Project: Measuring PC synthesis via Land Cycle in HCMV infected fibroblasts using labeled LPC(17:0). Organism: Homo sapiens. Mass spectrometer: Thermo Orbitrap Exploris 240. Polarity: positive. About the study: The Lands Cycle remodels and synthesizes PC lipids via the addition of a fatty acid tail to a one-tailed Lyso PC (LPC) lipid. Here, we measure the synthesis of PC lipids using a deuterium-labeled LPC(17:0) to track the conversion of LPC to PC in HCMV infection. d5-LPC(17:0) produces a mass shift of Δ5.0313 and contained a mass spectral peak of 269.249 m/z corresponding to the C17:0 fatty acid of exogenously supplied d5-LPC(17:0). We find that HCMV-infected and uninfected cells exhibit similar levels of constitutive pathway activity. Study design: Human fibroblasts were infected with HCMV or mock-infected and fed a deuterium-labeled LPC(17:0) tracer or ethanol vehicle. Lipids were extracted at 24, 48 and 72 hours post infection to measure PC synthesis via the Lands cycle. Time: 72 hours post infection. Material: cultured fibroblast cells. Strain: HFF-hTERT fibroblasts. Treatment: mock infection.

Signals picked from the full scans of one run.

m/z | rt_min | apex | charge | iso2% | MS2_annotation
558.4725 | 7.32 | 2.7e7 | 1 | 6 |
642.5662 | 7.32 | 1.6e7 | 1 | 9 |
397.3312 | 7.32 | 1.4e7 | 1 | 4 | C24H45O4+
563.4278 | 7.32 | 7.1e6 | 1 | 5 |
369.2998 | 7.32 | 5.3e6 | 1 | - | C22H41O4+
778.5369 | 7.32 | 4.9e6 | 1 | - |
813.6151 | 7.32 | 1.7e6 | - | - |
753.5872 | 7.32 | 1.1e6 | 1 | - |
800.5186 | 7.32 | 1.0e6 | 1 | - |
640.5507 | 7.32 | 7.4e5 | 1 | - |
809.5875 | 7.34 | 2.2e6 | 1 | - |
579.4018 | 7.34 | 1.5e6 | 1 | - |
425.3624 | 7.34 | 1.3e6 | 1 | - | C26H49O4+
746.5686 | 7.36 | 1.2e8 | 1 | 12 | C41H80NO8P [M+H]+
754.5369 | 7.36 | 1.2e7 | 1 | 10 |
748.5265 | 7.36 | 6.1e6 | 1 | 11 |
770.5082 | 7.36 | 1.9e6 | 1 | - |
814.6182 | 7.36 | 9.1e5 | - | - |
836.5376 | 7.36 | 8.6e5 | 1 | - |
798.5008 | 7.36 | 6.5e5 | 1 | - |
751.5996 | 7.38 | 6.3e7 | 1 | 12 |
776.5190 | 7.38 | 3.0e6 | 1 | - |
736.5270 | 7.38 | 1.9e6 | 1 | - |
520.5085 | 7.39 | 1.7e7 | 1 | 7 | C34H66NO2+
538.5191 | 7.39 | 5.8e6 | 1 | 7 | Cer 34:1;O2, C34H67NO3 [M+H]+
808.5839 | 7.39 | 4.6e6 | - | - |
560.5010 | 7.39 | 3.2e6 | 1 | - |
639.6393 | 7.39 | 1.8e6 | 1 | - |
564.5153 | 7.39 | 1.0e6 | 1 | - |
502.4978 | 7.39 | 9.7e5 | - | - |
413.3778 | 7.39 | 8.9e5 | - | - |
665.6356 | 7.39 | 7.5e5 | 1 | - |
724.5268 | 7.41 | 1.4e7 | 1 | 12 | C41H75NO7P+
746.5093 | 7.41 | 2.8e6 | 1 | 11 | C41H74NNaO7P+
821.5871 | 7.41 | 8.5e5 | - | - |
700.5269 | 7.41 | 8.2e5 | 1 | - |
772.5837 | 7.43 | 1.3e8 | 1 | 13 |
663.4531 | 7.43 | 1.7e7 | 1 | 14 |
796.5839 | 7.43 | 1.0e7 | 1 | 18 | C45H82NO8P [M+H]+
764.5730 | 7.43 | 7.5e6 | 1 | 13 |
825.6152 | 7.43 | 6.8e6 | 1 | 14 |
742.5375 | 7.43 | 3.5e6 | 1 | - | C41H77NO8P+
680.4794 | 7.43 | 3.3e6 | 1 | 15 |
750.5572 | 7.43 | 3.1e6 | 1 | - |
717.5614 | 7.43 | 1.2e6 | - | - |
794.6254 | 7.43 | 1.1e6 | 1 | - |
730.6181 | 7.43 | 7.5e5 | - | - |
722.5265 | 7.43 | 6.8e5 | 1 | - |
718.5374 | 7.44 | 3.1e7 | 1 | 9 | C39H77NO8P+
723.5687 | 7.44 | 8.9e6 | 1 | 7 |
740.5193 | 7.44 | 6.7e6 | 1 | 9 |
762.6229 | 7.44 | 5.1e6 | 1 | 15 |
774.5421 | 7.44 | 3.9e6 | 1 | - | C45H77NO7P+
762.5008 | 7.44 | 1.2e6 | 1 | - |
685.4348 | 7.44 | 9.5e5 | 1 | - |
757.6208 | 7.44 | 7.5e5 | 1 | - |
1458.0502 | 7.44 | 6.6e5 | - | - |
1436.0684 | 7.44 | 6.5e5 | 1 | - |
739.6001 | 7.45 | 7.7e6 | 1 | 13 |
820.5842 | 7.45 | 1.5e6 | - | - |
577.5186 | 7.45 | 1.5e6 | 1 | - |
802.5348 | 7.45 | 6.7e5 | 1 | - |
777.6150 | 7.47 | 5.1e7 | 1 | 13 |
734.5688 | 7.47 | 1.9e7 | 1 | 12 |
794.5659 | 7.47 | 5.8e6 | 1 | - |
716.5581 | 7.47 | 2.5e6 | - | - | C40H78NO7P [M+H]+
721.6443 | 7.47 | 1.3e6 | 1 | - |
796.5242 | 7.47 | 9.7e5 | 1 | - |
660.5920 | 7.47 | 6.9e5 | - | - |
801.6151 | 7.48 | 3.5e7 | 1 | 13 |
784.5839 | 7.48 | 1.5e7 | 1 | 16 | C44H82NO8P [M+H]+
712.5267 | 7.48 | 3.1e6 | 1 | - | C40H75NO7P+
565.5662 | 7.48 | 2.8e6 | 1 | - |
823.5973 | 7.48 | 1.7e6 | 1 | - |
1265.8453 | 7.48 | 1.5e6 | 1 | - |
733.6211 | 7.49 | 1.4e7 | 1 | 11 | C41H85N2O6P [M+H]+
750.5423 | 7.49 | 1.1e7 | 1 | 11 | C43H77NO7P+
718.5738 | 7.49 | 3.8e6 | 1 | 14 | C40H80NO7P [M+H]+
688.5267 | 7.49 | 3.4e6 | 1 | - | C38H74NO7P [M+H]+
755.6024 | 7.49 | 1.6e6 | 1 | - |
710.5086 | 7.49 | 9.8e5 | - | - |
1359.8489 | 7.49 | 9.1e5 | 1 | - |
772.5244 | 7.51 | 2.9e6 | 1 | 9 | C43H76NNaO7P+
766.5345 | 7.53 | 4.3e6 | 1 | - |
788.5164 | 7.53 | 8.0e5 | 1 | - |
789.6151 | 7.55 | 3.5e7 | 1 | 11 |
744.5531 | 7.55 | 2.3e7 | 1 | - |
782.5658 | 7.55 | 1.2e7 | 1 | - | C42H82NNaO8P+
745.6211 | 7.55 | 3.4e6 | 1 | 14 |
812.6031 | 7.55 | 1.2e6 | - | - |
704.5581 | 7.55 | 1.2e6 | 1 | - |
803.5710 | 7.55 | 1.1e6 | - | - |
850.5525 | 7.55 | 8.7e5 | 1 | - |
603.5344 | 7.55 | 8.4e5 | 1 | - |
856.5875 | 7.55 | 6.5e5 | - | - |
765.6149 | 7.56 | 2.5e8 | 1 | 11 |
760.5839 | 7.56 | 2.2e8 | 1 | 13 | C42H82NO8P [M+H]+
764.6093 | 7.56 | 9.3e6 | - | - |
540.5348 | 7.56 | 5.0e6 | 1 | - |
827.6313 | 7.56 | 3.3e6 | 1 | 23 |
792.5527 | 7.56 | 2.1e6 | 1 | - |
822.5996 | 7.56 | 1.6e6 | - | - |
742.5742 | 7.56 | 8.1e5 | 1 | - |
798.5393 | 7.57 | 1.2e6 | 1 | - |
714.5424 | 7.59 | 1.7e6 | 1 | - |
706.5735 | 7.59 | 8.3e5 | - | - |
768.5522 | 7.60 | 1.4e7 | 1 | 9 |
762.5422 | 7.60 | 8.1e6 | 1 | 16 |
790.5342 | 7.60 | 3.2e6 | 1 | - |
784.5240 | 7.60 | 2.7e6 | 1 | - |
776.5578 | 7.60 | 8.2e5 | - | - |
806.5067 | 7.60 | 6.6e5 | - | - |
855.5842 | 7.61 | 1.1e6 | - | - |
818.6044 | 7.61 | 7.0e5 | - | - |
736.5245 | 7.63 | 6.5e5 | - | - |
534.5242 | 7.64 | 6.0e6 | 1 | 10 | C35H68NO2+
760.5254 | 7.64 | 3.1e6 | - | - |
552.5347 | 7.64 | 2.1e6 | 1 | - | Cer 35:1;O2, C35H69NO3 [M+H]+
574.5166 | 7.64 | 1.2e6 | 1 | - |
738.5425 | 7.65 | 1.1e7 | 1 | 9 | C42H77NO7P+
792.5896 | 7.65 | 1.0e6 | 1 | - |
653.6551 | 7.65 | 6.9e5 | 1 | - |
786.5994 | 7.67 | 9.9e7 | 1 | 14 | PC 36:2, C44H84NO8P [M+H]+
732.5531 | 7.67 | 4.2e7 | 1 | 10 |
737.5845 | 7.67 | 1.1e7 | 1 | 7 |
754.5348 | 7.67 | 9.2e6 | 1 | 8 |
756.5531 | 7.67 | 6.1e6 | 1 | - |
808.5816 | 7.67 | 4.4e6 | 1 | - |
591.5344 | 7.67 | 1.8e6 | 1 | - |
834.5996 | 7.67 | 1.4e6 | 1 | - |
1108.7709 | 7.67 | 1.3e6 | 1 | - |
778.5351 | 7.67 | 1.3e6 | 1 | - |
776.5162 | 7.67 | 1.1e6 | 1 | - |
768.5894 | 7.67 | 1.0e6 | - | - |
1130.7527 | 7.67 | 9.1e5 | 1 | - |
1470.1353 | 7.67 | 8.2e5 | - | - |
1491.1135 | 7.67 | 7.9e5 | - | - |
1486.0821 | 7.67 | 7.6e5 | 1 | - |
1519.1469 | 7.67 | 7.0e5 | 1 | - |
791.6309 | 7.68 | 2.4e7 | 1 | 14 |
537.5351 | 7.68 | 5.8e6 | 1 | 9 |
730.5738 | 7.68 | 3.2e6 | 1 | - |
815.6310 | 7.68 | 2.4e6 | 1 | - |
1464.0983 | 7.68 | 9.5e5 | 1 | 68 |
748.5843 | 7.69 | 2.2e7 | 1 | 15 |
753.6156 | 7.69 | 1.6e7 | 1 | 15 |
764.6387 | 7.69 | 9.3e6 | - | - |
810.5997 | 7.69 | 5.7e6 | 1 | - | C46H85NO8P+
794.6046 | 7.69 | 2.1e6 | 1 | - |
638.6552 | 7.69 | 1.1e6 | 1 | - |
726.5425 | 7.70 | 7.7e6 | 1 | 9 |
809.6518 | 7.70 | 8.4e5 | 1 | - |
1134.7861 | 7.72 | 4.3e6 | 1 | 27 |
1156.7678 | 7.72 | 3.0e6 | 1 | 29 |
610.1837 | 7.72 | 2.2e6 | 1 | 28 |
426.3658 | 7.72 | 1.2e6 | - | - |
641.5457 | 7.72 | 6.5e5 | 1 | - |
614.5349 | 7.73 | 1.7e7 | 1 | 8 | C36H68O6 [M+NH4]+
698.6285 | 7.73 | 1.1e7 | 1 | 10 |
702.5424 | 7.73 | 9.1e6 | 1 | 8 | C39H76NO7P [M+H]+
764.5580 | 7.73 | 5.2e6 | 1 | - |
619.4902 | 7.73 | 3.5e6 | 1 | 13 |
453.3937 | 7.73 | 3.1e6 | 1 | - |
684.6128 | 7.73 | 2.4e6 | 1 | - |
786.5403 | 7.73 | 1.5e6 | 1 | - |
635.4642 | 7.73 | 7.6e5 | - | - |
798.5998 | 7.74 | 8.6e6 | - | - | C45H85NO8P+
732.5896 | 7.74 | 6.1e6 | 1 | 10 | C41H83NO7P+
724.5245 | 7.74 | 3.1e6 | 1 | - | C39H76NO7P [M+Na]+
747.6369 | 7.74 | 2.9e6 | 1 | 13 |
797.6512 | 7.74 | 7.6e5 | 1 | - |
803.6309 | 7.76 | 1.9e7 | 1 | 13 |
800.6060 | 7.76 | 1.6e6 | - | - |
756.5893 | 7.77 | 1.1e6 | 1 | - |
704.5593 | 7.77 | 1.1e6 | 1 | - |
1194.8163 | 7.77 | 1.1e6 | - | - |
766.5739 | 7.78 | 1.2e6 | - | - |
780.5503 | 7.78 | 9.0e5 | - | - |
720.5530 | 7.78 | 7.2e5 | - | - |
759.6363 | 7.80 | 2.2e6 | 1 | 13 | C43H87N2O6P [M+H]+
836.6147 | 7.80 | 1.3e6 | - | - |
779.6306 | 7.81 | 1.7e8 | 1 | 12 |
774.5996 | 7.81 | 1.4e8 | 1 | 14 |
554.5503 | 7.81 | 7.9e6 | 1 | 7 |
796.5816 | 7.81 | 7.1e6 | 1 | - |
576.5321 | 7.81 | 1.3e6 | 1 | - |
536.5401 | 7.81 | 6.7e5 | - | - |
655.6707 | 7.81 | 6.4e5 | - | - |
728.5582 | 7.82 | 3.5e6 | 1 | - |
776.5578 | 7.82 | 2.8e6 | 1 | - | C45H79NO7P+
758.6050 | 7.82 | 1.8e6 | 1 | - | C43H84NO7P [M+H]+
750.5403 | 7.82 | 1.3e6 | 1 | - |
782.6049 | 7.82 | 1.2e6 | 1 | - |
869.5999 | 7.82 | 1.1e6 | - | - |
798.5398 | 7.82 | 1.0e6 | 1 | - |
824.6154 | 7.84 | 1.7e6 | - | - | C47H87NO8P+
864.5684 | 7.84 | 1.2e6 | - | - |
600.5194 | 7.84 | 7.4e5 | 1 | - |
586.5037 | 7.85 | 3.6e7 | 1 | 7 | C34H68NO6+
670.5975 | 7.85 | 2.5e7 | 1 | 9 |
425.3624 | 7.85 | 1.3e7 | 1 | 4 | C26H49O4+
397.3312 | 7.85 | 1.2e7 | 1 | 3 |
591.4590 | 7.85 | 9.5e6 | 1 | 7 |
656.5818 | 7.85 | 4.6e6 | 1 | 9 |
628.5505 | 7.85 | 3.6e6 | 1 | 14 |
607.4331 | 7.85 | 2.1e6 | 1 | - |
720.5899 | 7.85 | 1.9e6 | 1 | 18 |
829.6465 | 7.85 | 1.6e6 | 1 | 20 |
613.5143 | 7.85 | 1.3e6 | 1 | - |
668.5818 | 7.85 | 1.2e6 | 1 | - |
1159.9285 | 7.85 | 1.2e6 | 1 | - |
814.6203 | 7.85 | 8.2e5 | - | - |
812.6155 | 7.86 | 4.8e6 | - | - |
369.2998 | 7.86 | 1.9e6 | 1 | - |
752.5579 | 7.88 | 5.5e6 | 1 | 12 | C43H79NO7P+
548.5398 | 7.88 | 2.4e6 | 1 | 6 | Cer 36:1;O2, C36H71NO3 [M+H-H2O]+
774.5409 | 7.88 | 2.4e6 | 1 | - |
1136.8011 | 7.88 | 6.4e5 | 1 | - |
770.5685 | 7.89 | 7.4e6 | 1 | - |
792.5503 | 7.89 | 1.7e6 | 1 | - | C43H80NNaO8P+
566.5502 | 7.89 | 1.1e6 | 1 | - |
1122.7860 | 7.89 | 9.5e5 | 1 | - |
1144.7679 | 7.89 | 7.1e5 | 1 | - |
588.5321 | 7.89 | 6.7e5 | - | - |
746.5688 | 7.90 | 1.8e7 | 1 | 4 |
768.5504 | 7.90 | 4.2e6 | 1 | - |
744.5895 | 7.90 | 4.0e6 | 1 | - |
785.6517 | 7.90 | 3.5e6 | 1 | 14 |
813.6187 | 7.90 | 3.0e6 | - | - |
790.5317 | 7.90 | 1.0e6 | 1 | - |
740.5583 | 7.93 | 4.0e6 | 1 | 12 | C42H79NO7P+
662.6077 | 7.93 | 1.8e6 | 1 | 14 | C42H80NO4+
762.5402 | 7.93 | 1.8e6 | 1 | - |
972.7331 | 7.93 | 7.7e5 | 1 | - |
822.5976 | 7.93 | 7.7e5 | 1 | - |
1148.8017 | 7.93 | 7.5e5 | 1 | - |
800.6153 | 7.96 | 1.3e7 | - | - | C45H86NO8P [M+H]+
767.6317 | 7.96 | 1.1e7 | 1 | 13 |
716.5582 | 7.96 | 4.9e6 | 1 | - | C40H78NO7P [M+H]+
817.6466 | 7.96 | 2.9e6 | - | - |
738.5402 | 7.96 | 1.8e6 | 1 | - | C40H78NNaO7P+
778.5737 | 7.96 | 1.4e6 | - | - |
748.6112 | 7.96 | 9.1e5 | 1 | - |
805.6468 | 7.98 | 7.7e6 | 1 | 15 |
762.6004 | 8.00 | 9.1e6 | 1 | - | PC 34:0, C42H84NO8P [M+H]+
746.6054 | 8.00 | 8.1e6 | 1 | - |
770.6050 | 8.00 | 1.7e6 | 1 | - |
766.5733 | 8.00 | 1.4e6 | 1 | - |
761.6523 | 8.00 | 9.8e5 | - | - | C43H90N2O6P+
811.6675 | 8.01 | 5.4e6 | 1 | 14 | SM 42:3;O2, C47H91N2O6P [M+H]+
784.5836 | 8.01 | 2.4e6 | 1 | - |
818.6497 | 8.01 | 1.5e6 | 1 | - |
806.5660 | 8.02 | 8.0e5 | 1 | - |
568.5660 | 8.05 | 1.9e6 | 1 | - |
796.6207 | 8.05 | 1.1e6 | - | - |
838.6308 | 8.05 | 9.2e5 | 1 | - |
754.5736 | 8.06 | 3.9e6 | 1 | 8 | C43H81NO7P+
776.5557 | 8.06 | 1.6e6 | 1 | 7 | C43H80NNaO7P+
833.6496 | 8.06 | 7.0e5 | - | - |
788.6152 | 8.09 | 3.9e7 | 1 | 14 | PC 36:1, C44H86NO8P [M+H]+
793.6466 | 8.09 | 1.5e7 | 1 | 13 |
684.2023 | 8.09 | 1.9e6 | 1 | 34 |
773.6521 | 8.09 | 1.5e6 | 1 | 13 | C44H90N2O6P+
1136.8018 | 8.10 | 2.7e6 | 1 | 26 |
810.5976 | 8.10 | 2.3e6 | 1 | - | C44H86NNaO8P+
772.6208 | 8.10 | 2.1e6 | 1 | - | C44H87NO7P+
1158.7837 | 8.10 | 1.8e6 | 1 | 28 |
799.6676 | 8.12 | 5.6e6 | 1 | 15 | C46H91N2O6P [M+H]+
734.6055 | 8.12 | 1.8e6 | 1 | - | C41H84NO7P [M+H]+
756.5901 | 8.12 | 1.1e6 | 1 | - |
821.6496 | 8.12 | 6.6e5 | 1 | 15 |
826.6312 | 8.13 | 1.1e6 | - | - |
663.4532 | 8.16 | 4.8e7 | 1 | 11 |
764.5732 | 8.16 | 2.4e7 | 1 | 14 |
680.4795 | 8.16 | 9.0e6 | 1 | 11 |
750.5576 | 8.16 | 8.2e6 | 1 | 11 |
685.4349 | 8.16 | 3.8e6 | 1 | 10 |
722.5266 | 8.16 | 3.0e6 | 1 | 10 |
707.4904 | 8.16 | 1.2e6 | 1 | - |
1342.9268 | 8.16 | 1.2e6 | 1 | 43 |
736.5422 | 8.16 | 1.1e6 | 1 | - |
762.5577 | 8.16 | 9.8e5 | 1 | - |
660.5922 | 8.16 | 9.1e5 | 1 | - |
607.3909 | 8.16 | 7.8e5 | 1 | - |
701.4087 | 8.16 | 7.0e5 | 1 | - |
784.6651 | 8.17 | 1.0e6 | 1 | 18 |
565.5663 | 8.19 | 6.1e6 | 1 | 7 | C36H73N2O2+
730.5739 | 8.19 | 2.2e6 | 1 | - | C41H81NO7P+
666.6866 | 8.19 | 1.4e6 | 1 | 10 |
814.6311 | 8.20 | 5.0e6 | 1 | 16 | C46H88NO8P [M+H]+
819.6625 | 8.21 | 1.7e6 | - | - |
831.6624 | 8.21 | 1.2e6 | - | - |
832.6635 | 8.24 | 2.2e6 | 1 | 12 |
810.6808 | 8.24 | 1.5e6 | 1 | 14 |
776.6156 | 8.25 | 7.4e5 | - | - |
775.6681 | 8.27 | 6.5e5 | 1 | 13 |
825.6835 | 8.28 | 8.4e5 | 1 | - |
598.5404 | 8.28 | 6.9e5 | 1 | - |
768.5893 | 8.29 | 2.0e6 | 1 | - |
790.5714 | 8.29 | 7.6e5 | 1 | - |
760.6207 | 8.31 | 1.9e6 | 1 | 13 | C43H87NO7P+
974.7489 | 8.31 | 6.4e5 | 1 | 20 |
425.3625 | 8.35 | 6.9e6 | 1 | 4 | C26H49O4+
787.6678 | 8.35 | 6.0e6 | 1 | 14 |
807.6626 | 8.35 | 2.8e6 | 1 | 27 |
614.5350 | 8.36 | 2.6e7 | 1 | 7 | C36H72NO6+
698.6286 | 8.36 | 1.8e7 | 1 | 10 |
619.4904 | 8.36 | 7.2e6 | 1 | 9 |
453.3938 | 8.36 | 5.8e6 | 1 | 5 | C28H53O4+
397.3313 | 8.36 | 3.7e6 | 1 | 4 |
684.6130 | 8.36 | 3.5e6 | 1 | 10 |
802.6313 | 8.36 | 3.5e6 | 1 | - |
656.5820 | 8.36 | 2.4e6 | 1 | 11 |
635.4644 | 8.36 | 1.2e6 | 1 | - |
696.6131 | 8.36 | 7.2e5 | 1 | - |
813.6833 | 8.38 | 2.4e7 | 1 | 13 |
835.6653 | 8.39 | 3.3e6 | 1 | 14 | C47H93N2NaO6P+
624.5558 | 8.39 | 8.0e5 | 1 | - |
834.6793 | 8.39 | 6.9e5 | 1 | - |
642.5663 | 8.40 | 8.3e6 | 1 | 9 | C38H76NO6+
726.6600 | 8.40 | 5.2e6 | 1 | 11 |
647.5217 | 8.40 | 2.1e6 | 1 | 8 |
820.6634 | 8.40 | 1.5e6 | 1 | 13 |
798.6808 | 8.40 | 1.2e6 | 1 | 12 |
712.6443 | 8.40 | 1.0e6 | 1 | - |
481.4250 | 8.40 | 9.0e5 | 1 | - | C30H57O4+
828.6469 | 8.42 | 1.1e6 | 1 | - | C47H90NO8P [M+H]+
586.5403 | 8.43 | 6.8e5 | 1 | - |
551.5033 | 8.44 | 1.9e6 | 1 | 6 |
591.4957 | 8.44 | 1.2e6 | 1 | - |
846.6783 | 8.44 | 7.7e5 | 1 | 12 |
824.6963 | 8.44 | 7.4e5 | 1 | 13 |
662.6079 | 8.47 | 3.0e6 | 1 | 11 | C42H80NO4+
758.2210 | 8.48 | 1.7e6 | 1 | 43 |
763.7279 | 8.48 | 8.2e5 | 1 | 12 |
789.6841 | 8.51 | 1.5e6 | 1 | 15 |
617.5872 | 8.51 | 6.4e5 | 1 | - |
612.5559 | 8.53 | 1.6e6 | 1 | 10 |
617.5113 | 8.53 | 1.5e6 | 1 | 8 |
696.6495 | 8.53 | 9.1e5 | 1 | 11 |
577.5188 | 8.54 | 9.7e5 | 1 | 8 | C37H69O4+
628.6024 | 8.55 | 1.1e6 | 1 | 14 | C42H78NO2+
646.6131 | 8.55 | 9.6e5 | 1 | 11 |
822.6800 | 8.55 | 7.6e5 | 1 | 47 |
823.6655 | 8.57 | 7.2e5 | 1 | - |
801.6836 | 8.58 | 5.0e6 | 1 | 13 |
816.6475 | 8.59 | 6.8e5 | 1 | - | C46H90NO8P [M+H]+
827.6991 | 8.62 | 4.2e6 | 1 | - |
834.6785 | 8.62 | 2.0e6 | 1 | 14 |
812.6965 | 8.62 | 1.9e6 | 1 | 14 |
616.6024 | 8.65 | 8.7e5 | 1 | 11 | C41H78NO2+
605.5114 | 8.65 | 8.5e5 | 1 | 10 |
600.5560 | 8.65 | 7.5e5 | 1 | - |
593.5978 | 8.66 | 1.6e6 | 1 | 9 |
626.5717 | 8.76 | 1.1e6 | 1 | 9 | DG 35:1, C38H72O5 [M+NH4]+
631.5270 | 8.76 | 9.7e5 | 1 | 11 |
803.6999 | 8.78 | 1.3e6 | 1 | - | C46H95N2O6P [M+H]+
604.6026 | 8.83 | 1.9e6 | 1 | 9 | C40H78NO2+
829.7151 | 8.83 | 1.7e6 | 1 | - |
622.6130 | 8.83 | 1.3e6 | 1 | 9 | Cer 40:1;O2, C40H79NO3 [M+H]+
644.5948 | 8.83 | 8.7e5 | 1 | - |
848.6939 | 8.83 | 7.2e5 | 1 | - |
815.6992 | 8.84 | 8.4e6 | 1 | 14 | C47H95N2O6P [M+H]+
453.3938 | 8.84 | 2.4e6 | 1 | 5 | C28H53O4+
837.6808 | 8.84 | 1.3e6 | 1 | 14 | C47H95N2O6P [M+Na]+
826.7121 | 8.84 | 6.6e5 | 1 | - |
642.5663 | 8.85 | 1.4e7 | 1 | 10 | C38H76NO6+
726.6600 | 8.85 | 9.4e6 | 1 | 13 |
647.5217 | 8.85 | 3.9e6 | 1 | 11 |
481.4250 | 8.85 | 1.9e6 | 1 | 6 | C30H57O4+
712.6445 | 8.85 | 1.8e6 | 1 | 12 |
684.6132 | 8.85 | 1.4e6 | 1 | 9 |
832.2395 | 8.85 | 8.8e5 | 1 | 50 |
841.7144 | 8.87 | 1.2e6 | 1 | 16 |
630.6180 | 8.88 | 6.2e6 | 1 | 12 | C42H80NO2+
648.6285 | 8.88 | 5.2e6 | 1 | 10 |
670.6105 | 8.88 | 3.1e6 | 1 | 11 |
749.7486 | 8.88 | 1.2e6 | 1 | 14 |
614.5715 | 8.91 | 4.4e6 | 1 | 8 |
698.6651 | 8.91 | 4.3e6 | 1 | 11 |
684.6495 | 8.91 | 6.4e5 | 1 | 9 |
579.5344 | 8.92 | 1.1e7 | 1 | 8 | C37H71O4+
619.5267 | 8.92 | 7.3e6 | 1 | 7 |
624.6288 | 8.98 | 8.2e5 | 1 | 9 | Cer 40:0;O2, C40H81NO3 [M+H]+
754.6912 | 9.00 | 2.2e6 | 1 | 14 | C46H92NO6+
675.5529 | 9.00 | 1.2e6 | 1 | 9 |
670.5978 | 9.02 | 4.5e6 | 1 | 10 |
650.6444 | 9.05 | 1.6e6 | 1 | 12 |
618.6181 | 9.05 | 1.4e6 | 1 | 10 | C41H80NO2+
636.6287 | 9.05 | 1.0e6 | 1 | 10 | C41H82NO3+
817.7162 | 9.05 | 8.6e5 | 1 | 17 |
644.6338 | 9.10 | 6.6e5 | 1 | 8 | Cer 43:2;O2, C43H83NO3 [M+H-H2O]+
662.6444 | 9.10 | 6.4e5 | 1 | 9 |
638.6444 | 9.21 | 8.3e5 | 1 | 14 |
664.6600 | 9.26 | 6.7e5 | 1 | 11 |
632.6337 | 9.28 | 4.9e6 | 1 | 10 | C42H82NO2+
650.6443 | 9.28 | 4.0e6 | 1 | 11 | Cer 42:1;O2, C42H83NO3 [M+H]+
672.6262 | 9.28 | 2.7e6 | 1 | 10 |
751.7643 | 9.28 | 1.2e6 | 1 | 12 |
481.4250 | 9.33 | 8.4e5 | 1 | 7 | C30H57O4+
